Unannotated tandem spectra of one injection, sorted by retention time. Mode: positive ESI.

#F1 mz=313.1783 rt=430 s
strong (>30%): 313.1765
medium (5-30%): 150.1341 161.0978 186.1204 290.7112 293.1839 304.8854 311.1895
weak (<5%): 136.0476 145.1014 159.1138 161.0599 173.0242 213.0806 243.7220 245.1911 257.2253 259.1110 293.2751 305.0379 311.0957 311.2590

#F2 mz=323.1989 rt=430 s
strong (>30%): 323.1987
medium (5-30%): 81.0695 135.1169 162.1931 175.0759 184.0819 189.0391 196.0845 205.0861 207.0504 215.9256 232.0974 233.0619 256.8506 259.0829 295.1030 297.2092 303.1115 305.1887 306.8965 316.9155 319.1922 320.7722 320.9239 321.1227
weak (<5%): 237.0771

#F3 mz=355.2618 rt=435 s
strong (>30%): 355.2612
medium (5-30%): 135.1165 247.2428 265.2549 339.2856
weak (<5%): 93.0680 95.0854 109.1045 123.1173 178.1723 200.9175 213.1866 236.8598 240.8949 265.3048 269.8991 283.2694 303.1215 307.2528 329.2046 331.3011 333.2630 335.9267 336.0756 336.9056 340.3006 353.2096 353.2677

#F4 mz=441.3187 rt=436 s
strong (>30%): 441.3181
medium (5-30%): 273.1738 321.2085 339.2220 341.2226 357.2257 395.2442 439.3123
weak (<5%): 161.0654 172.0817 177.1060 187.1006 211.1749 305.1243 306.8267 311.2545 311.2959 321.2380 323.2210 328.6608 340.2226 358.2293 377.3908 396.2413 397.2548 407.3338 413.2574 420.8471

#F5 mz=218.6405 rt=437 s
strong (>30%): 84.0878 130.9971 149.0076 167.0231 187.1187 199.1285 216.1426 217.1134
medium (5-30%): 111.1179 150.0611 200.9330 216.9744 217.0767

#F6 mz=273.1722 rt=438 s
strong (>30%): 154.0611 161.0647 263.0832 271.2055 273.1682
medium (5-30%): 139.0543 181.0375 203.9222 207.0558 219.0549 232.9356 238.9314 239.1251 243.0484 255.1280 255.9330 271.0871
weak (<5%): 121.8919 161.8060

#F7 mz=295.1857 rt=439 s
strong (>30%): 295.1854
medium (5-30%): 90.9786 145.0520 154.0565 167.0106 174.0751 176.0692 207.1792 209.0258 219.0611 220.1257 236.0587 251.0797 269.2483
weak (<5%): 219.9378 242.8273

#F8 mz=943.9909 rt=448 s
strong (>30%): 943.9902
medium (5-30%): 794.7118 939.6719
weak (<5%): 117.0928 139.0747 280.1313 337.1965 475.8073 509.9224 597.3289 641.4848 659.9390 669.3036 673.3083 680.3250 713.7307 725.8873 795.4561 831.8368 858.6383 864.6091 872.6017 911.9219 933.5768 940.6274 940.8519 941.6265 941.6672

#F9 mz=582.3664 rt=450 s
strong (>30%): 582.3699
medium (5-30%): 109.1010 131.0724 133.0847 172.1042 175.0939 177.0287 191.0983 267.2326 283.1747 283.2609 309.2792 314.2352 345.2507 354.3529 370.8363 401.3574 413.1563 421.3421 450.7837 479.2760 487.3038 488.9558 507.2885 550.2607 565.4262 579.8354 580.3959

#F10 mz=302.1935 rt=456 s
strong (>30%): 302.1923
medium (5-30%): 118.9987 125.0362 161.0650 163.0289 183.0776 207.0527 215.8904 221.1067 233.0651 245.1030 251.0757 277.1008 283.2759 284.2785 295.1068
weak (<5%): 149.8499 187.1431 203.0009

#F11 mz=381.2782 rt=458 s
strong (>30%): 381.2749
weak (<5%): 175.1112 196.0891 214.2568 252.2707 277.0990 309.2909 317.3316 331.1477 331.2159 359.1737 360.2804 363.1754 363.2221 367.2979 371.3793 379.2368

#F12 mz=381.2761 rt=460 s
strong (>30%): 181.0543 234.0727 273.0096 281.1014 293.1862 303.1059 314.8517 321.2110 339.1863 357.1873 357.2301 358.2365 359.2191 359.3348 363.1800 379.7358
medium (5-30%): 122.0381

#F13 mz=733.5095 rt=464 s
strong (>30%): 733.5088
weak (<5%): 89.0602 179.1293 194.1539 250.1440 252.1817 271.1161 297.2833 309.2865 339.2192 395.2847 426.3979 449.2896 451.1388 455.4835 463.2592 464.2562 511.3867 580.3382 638.7590 661.4425 672.4059 703.4677 704.4697 715.0667 728.0696 730.4904 731.5492

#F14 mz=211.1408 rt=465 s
strong (>30%): 85.1003 188.9695 192.9191 194.0523

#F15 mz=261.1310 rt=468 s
strong (>30%): 261.1324
medium (5-30%): 131.0043 163.0865 184.8875 255.8961
weak (<5%): 217.2010 228.9091 255.7149

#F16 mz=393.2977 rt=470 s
strong (>30%): 82.9464 149.0251 294.8596 345.0908 345.2359 346.2457 350.9906 368.2915 372.8759 393.2940
medium (5-30%): 114.1393 163.1354 183.9749

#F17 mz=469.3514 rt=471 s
strong (>30%): 469.3525
medium (5-30%): 180.9629 191.1780 201.1656 300.9197 339.2952 407.3232 428.8489 451.3321
weak (<5%): 160.8411 202.1724 208.1659 305.2856 357.8210 413.3386 422.8158 467.3599

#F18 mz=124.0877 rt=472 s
strong (>30%): 124.0858
medium (5-30%): 123.0943 124.0425 124.1302

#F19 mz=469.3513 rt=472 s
strong (>30%): 469.3493
medium (5-30%): 141.0536 177.1641 189.1644 190.1665 231.1238 284.8149 304.1909 306.8837 393.2427 412.9639 415.9792 423.7801 452.7831
weak (<5%): 119.0202 187.1475 314.8511 373.9962 386.7718 392.8086 396.8831 408.3289 466.3553 466.7338

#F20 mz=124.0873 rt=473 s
strong (>30%): 123.0948 124.0889
medium (5-30%): 123.9613 124.0371 124.1173

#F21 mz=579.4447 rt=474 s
strong (>30%): 311.2951
medium (5-30%): 107.0751 133.0854 277.0995 297.2779 301.8881 308.9131 312.3026 323.3046 331.2109 350.4197 398.8520 426.7614 431.3705 473.3970 545.8788 577.3935
weak (<5%): 312.2697 313.3029 523.3464

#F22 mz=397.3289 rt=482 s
strong (>30%): 397.3293
medium (5-30%): 150.0186 177.9583 184.8793 237.2216 250.0832 283.0995 297.1310 300.8780 337.1085 349.1953 352.8429 368.9026 382.8437 388.7670 395.2956
weak (<5%): 145.0994 255.7252 323.3952

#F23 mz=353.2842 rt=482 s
strong (>30%): 79.0240 308.9058 311.1586 331.2942 334.8873
medium (5-30%): 299.7900 317.7530

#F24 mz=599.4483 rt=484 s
strong (>30%): 599.4484
medium (5-30%): 87.0436 142.9384 148.0749 187.1501 223.2069 291.2477 298.2838 322.1515 331.8549 352.8282 369.7164 425.3769 454.3597 458.8395 521.4388 536.7695 545.3200 568.3834 597.3979 597.5610
weak (<5%): 321.1415 446.8484 522.4460 580.6332 583.4191 597.7424

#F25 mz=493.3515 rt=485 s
strong (>30%): 493.3450
medium (5-30%): 188.1065 205.9163 213.8987 240.9150 255.2034 313.2757 337.3231 339.8272 364.8280 378.8622 416.8346 420.8418 423.3067 424.3119 430.8413 476.8289 491.3446
weak (<5%): 323.0962 378.3967 408.0374 483.4679 491.0870

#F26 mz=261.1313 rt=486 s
strong (>30%): 261.1322
medium (5-30%): 203.9297 237.1333

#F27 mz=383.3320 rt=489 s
strong (>30%): 163.1460 189.1643 240.1629 383.3373
medium (5-30%): 95.0843 115.0774 119.0824 153.1237 153.1517 177.1217 187.1462 202.1624 254.8543 299.2389 313.2499 363.2901 364.2822 365.3189

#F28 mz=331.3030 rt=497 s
strong (>30%): 147.0852 163.9092 331.2993
medium (5-30%): 117.0721 122.9764 329.1978

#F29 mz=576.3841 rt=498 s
strong (>30%): 576.3875
medium (5-30%): 121.0894 177.1065 291.2843 317.1737 337.3137 499.3607 513.2048 526.8448 529.7781 546.2673 560.8617 561.4260 573.3346 573.3994 574.4589 574.5245
weak (<5%): 87.9976 173.0773 190.1895 193.1273 237.2491 370.8727 497.3775 574.4218

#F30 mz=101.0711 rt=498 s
strong (>30%): 101.0717
medium (5-30%): 101.0370

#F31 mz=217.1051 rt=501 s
strong (>30%): 217.1041
medium (5-30%): 198.1210 215.1215

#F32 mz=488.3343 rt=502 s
strong (>30%): 305.1274 488.3289
medium (5-30%): 308.9056 320.1512 329.2261 346.7954 351.1955 361.1870 407.0636 417.2737 419.2303 426.8301 439.8360 468.8951 470.3364 485.9481 486.3155
weak (<5%): 247.7713 279.8185 447.8201 485.3102

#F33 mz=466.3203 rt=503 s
strong (>30%): 126.0641 181.0812 285.2573 293.2115 297.8279 344.8106 422.9630 423.3407 446.3972 447.3917 463.4008
medium (5-30%): 145.0161 361.7134 446.9886

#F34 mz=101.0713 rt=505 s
strong (>30%): 101.0724

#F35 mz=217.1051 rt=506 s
strong (>30%): 217.1059
medium (5-30%): 200.9255
weak (<5%): 112.7751

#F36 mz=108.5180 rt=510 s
strong (>30%): 108.3103

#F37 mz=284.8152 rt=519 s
strong (>30%): 240.9165
medium (5-30%): 201.1216 203.8664 215.8870 222.9100 240.9987 243.8896 279.9062 283.1557

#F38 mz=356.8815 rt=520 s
strong (>30%): 157.0107 338.8667 355.3736
medium (5-30%): 113.0729 166.1147 171.0340 208.9340 209.7641 222.9753 224.9181 241.9118 280.3225 280.3434 290.9045 293.1734 309.9081 311.2237 320.8541 329.2881 334.8162 355.2443 355.2854
weak (<5%): 244.8825

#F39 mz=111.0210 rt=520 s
strong (>30%): 99.9548

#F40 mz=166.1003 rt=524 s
strong (>30%): 124.0862 125.0887

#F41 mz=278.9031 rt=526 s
strong (>30%): 137.0997 184.8875 214.0139 218.9376 234.8972
medium (5-30%): 163.0406

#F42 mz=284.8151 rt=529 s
strong (>30%): 109.0987 118.9628 216.9134 222.9355 233.8935 240.9232 241.2763 243.1019 244.1095 244.8866 267.1376 279.9065 283.1741
medium (5-30%): 140.0607

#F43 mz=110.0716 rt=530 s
strong (>30%): 109.0743 110.0688
medium (5-30%): 110.1741

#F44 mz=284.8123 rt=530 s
strong (>30%): 90.9749 216.9314 218.9381 222.9179 239.1221 261.9034 283.1457 283.1765 283.2117

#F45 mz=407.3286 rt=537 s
strong (>30%): 407.3295
medium (5-30%): 90.9823 99.0988 240.8998 321.8910 344.8194 405.7883
weak (<5%): 402.7792 405.3669

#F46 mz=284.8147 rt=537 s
strong (>30%): 89.0580 133.0831 218.9342 240.9260 241.1129 283.1459
medium (5-30%): 257.0133

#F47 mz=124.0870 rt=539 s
strong (>30%): 124.0870
weak (<5%): 83.0563

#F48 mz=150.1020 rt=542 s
strong (>30%): 134.0784

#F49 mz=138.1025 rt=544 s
strong (>30%): 137.1089 138.1020
medium (5-30%): 137.0857 137.1267 138.0627

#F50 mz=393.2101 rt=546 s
strong (>30%): 90.9783 335.3138 393.2127
medium (5-30%): 200.2380 216.0710 223.8783 226.9466 227.0006 315.2441
weak (<5%): 309.1207

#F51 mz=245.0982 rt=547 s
strong (>30%): 107.9683 159.0951 204.0961 245.0989
medium (5-30%): 124.1155 133.0731
weak (<5%): 204.1660

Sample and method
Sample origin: Homo sapiens
Mass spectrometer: maXis
Study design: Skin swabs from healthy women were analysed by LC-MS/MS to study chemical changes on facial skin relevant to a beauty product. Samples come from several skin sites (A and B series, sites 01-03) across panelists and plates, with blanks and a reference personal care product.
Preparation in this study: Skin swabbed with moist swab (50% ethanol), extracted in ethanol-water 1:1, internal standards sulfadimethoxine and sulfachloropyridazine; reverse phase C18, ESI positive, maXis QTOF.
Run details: clinical group: healthy; method: C18 reverse phase, ESI positive, maXis; extract: ethanol-water 1:1; material: facial skin swab
Project: Shiseido skin samples
Tags: skin, beauty products
